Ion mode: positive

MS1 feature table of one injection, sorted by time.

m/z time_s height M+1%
115.964 496 2.4e1 -
139.989 497 2.6e1 -
193.156 498 1.3e1 -
111.519 498 1.6e1 -
102.014 500 1.2e1 -
228.195 501 5.6e1 -
228.199 502 4.3e1 -
110.018 502 3.3e1 -
139.985 502 2.1e1 -
100.509 503 2.8e1 -
154.987 503 1.7e1 -
158.158 503 1.3e1 -
159.966 503 1.3e1 -
111.980 506 2.0e1 -
169.979 507 2.3e1 -
299.240 508 1.8e1 -
113.965 508 6.7e1 -
115.966 508 2.3e1 -
139.988 508 2.1e1 -
565.300 508 2.0e1 -
184.986 509 1.6e1 -
156.968 509 1.4e1 -
112.956 509 1.6e1 -
169.981 510 2.1e1 -
112.962 511 1.8e1 -
130.970 512 5.4e1 -
265.110 512 2.4e1 -
241.888 512 2.2e1 -
291.201 512 1.4e1 -
139.986 513 3.1e1 -
145.929 513 1.4e1 -
159.965 514 2.0e1 -
140.999 514 1.5e1 -
112.959 516 1.6e1 -
100.507 518 1.8e1 -
241.880 518 1.5e1 -
158.009 518 2.3e1 -
114.970 519 1.3e1 -
186.957 520 6.1e1 -
158.005 520 3.0e1 -
115.966 521 2.4e1 -
130.009 521 1.7e1 -
113.060 521 1.2e1 -
241.884 522 1.9e1 -
536.344 523 1.8e1 -
110.020 523 3.5e1 -
258.888 523 1.6e1 -
154.992 524 2.1e1 -
159.966 524 1.7e1 -
112.965 524 1.5e1 -
141.959 525 4.9e1 -
169.977 525 1.9e1 -
100.510 525 1.5e1 -
184.987 525 2.0e1 -
518.313 526 1.9e1 -
143.957 526 1.7e1 -
258.884 526 1.2e1 -
102.017 527 1.6e1 -
128.950 529 5.3e1 -
139.988 529 2.7e1 -
467.278 529 1.7e1 -
130.008 531 1.7e1 -
241.888 531 1.5e1 -
143.962 531 1.4e1 -
171.993 532 2.0e1 -
112.961 532 1.5e1 -
154.990 533 2.7e1 -
100.508 533 2.2e1 -
130.012 533 1.3e1 -
112.518 533 1.3e1 -
141.960 535 5.3e1 -
276.211 535 1.6e1 -
186.958 537 5.2e1 -
288.288 537 3.3e1 -
157.999 538 2.2e1 -
467.280 538 1.4e1 -
171.993 538 1.3e1 -
111.985 539 2.5e1 -
117.931 539 1.3e1 -
111.520 539 1.6e1 -
143.958 539 1.4e1 -
139.987 540 2.5e1 -
139.991 540 2.2e1 -
169.974 541 1.9e1 -
128.952 541 6.2e1 -
112.015 541 4.8e1 -
279.232 542 2.5e1 -
297.245 542 1.4e1 -
130.968 543 5.6e1 -
158.004 544 2.6e1 -
143.957 544 1.3e1 -
140.999 544 1.3e1 -
159.967 546 1.9e1 -
115.967 546 1.9e1 -
487.106 547 5.1e1 -
263.091 547 1.9e1 -
119.047 547 1.7e1 -
488.259 548 5.6e1 -
426.142 548 1.8e1 -
369.173 548 6.8e1 33
490.231 548 3.2e1 -
488.112 548 2.2e1 -
119.051 548 2.2e1 -
797.331 548 2.1e1 -
355.111 548 2.0e1 45
127.039 548 1.9e1 -
385.168 548 1.6e1 -
489.108 549 3.7e1 -
724.210 549 2.8e1 -
323.038 549 2.2e1 -
410.160 549 4.9e1 -
321.037 549 2.4e1 -
797.313 549 2.4e1 -
419.221 550 4.8e1 -
288.293 551 5.5e1 -
171.993 551 1.9e1 -
182.975 551 1.5e1 -
169.981 553 1.6e1 -
158.007 553 2.4e1 -
117.963 553 1.4e1 -
115.967 554 2.1e1 -
184.983 554 1.7e1 -
130.007 554 1.7e1 -
139.987 555 2.6e1 -
102.014 556 1.3e1 -
130.968 556 6.0e1 -
112.959 557 1.7e1 -
143.960 558 1.7e1 -
154.993 559 2.1e1 -
186.957 560 4.9e1 -
432.231 560 1.4e1 -
111.984 561 2.4e1 -
115.968 561 2.2e1 -
100.508 562 1.8e1 -
169.977 562 2.2e1 -
186.960 563 5.1e1 -
100.511 564 2.2e1 -
130.006 564 1.8e1 -
241.881 564 1.7e1 -
159.966 564 1.6e1 -
236.938 565 1.3e1 -
143.959 565 1.6e1 -
241.884 567 2.4e1 -
139.983 568 2.1e1 -
184.979 568 1.8e1 -
186.958 568 4.9e1 -
115.964 568 2.3e1 -
316.286 569 2.3e1 -
141.962 570 5.0e1 -
139.990 570 2.6e1 -
258.891 570 1.4e1 -
316.292 571 3.5e1 -
100.510 571 2.2e1 -
130.010 572 1.9e1 -
171.993 573 1.5e1 -
182.977 573 2.0e1 -
159.963 573 1.4e1 -
157.999 574 2.7e1 -
128.951 574 4.8e1 -
159.967 576 1.7e1 -
154.988 576 1.9e1 -
143.961 576 1.7e1 -
130.967 578 5.1e1 -
115.964 578 2.9e1 -
141.962 580 4.0e1 -
117.958 580 1.5e1 -
159.962 580 1.5e1 -
158.005 580 3.0e1 -
111.984 580 2.5e1 -
139.990 581 2.7e1 -
141.959 583 4.3e1 -
113.015 583 1.5e1 -
100.508 583 2.3e1 -
115.967 584 1.9e1 -
154.991 584 1.8e1 -
143.967 585 1.6e1 -
128.953 585 5.1e1 -
171.997 585 1.4e1 -
130.007 586 1.9e1 -
158.005 587 2.6e1 -
182.967 587 1.9e1 -
943.684 588 2.7e1 -
1179.368 588 2.5e1 -
1191.633 588 2.1e1 -
157.999 589 3.0e1 -
1191.376 589 2.2e1 -
141.962 589 4.6e1 -
953.488 590 2.8e1 -
947.506 590 1.4e1 -
953.885 590 1.5e1 -
241.886 592 1.8e1 -
1191.101 592 1.3e1 -
111.984 592 2.4e1 -
115.962 594 2.1e1 -
186.960 596 4.8e1 -
112.960 596 1.5e1 -
158.003 597 2.6e1 -
115.967 598 2.7e1 -
111.519 598 2.3e1 -
143.962 599 2.1e1 -
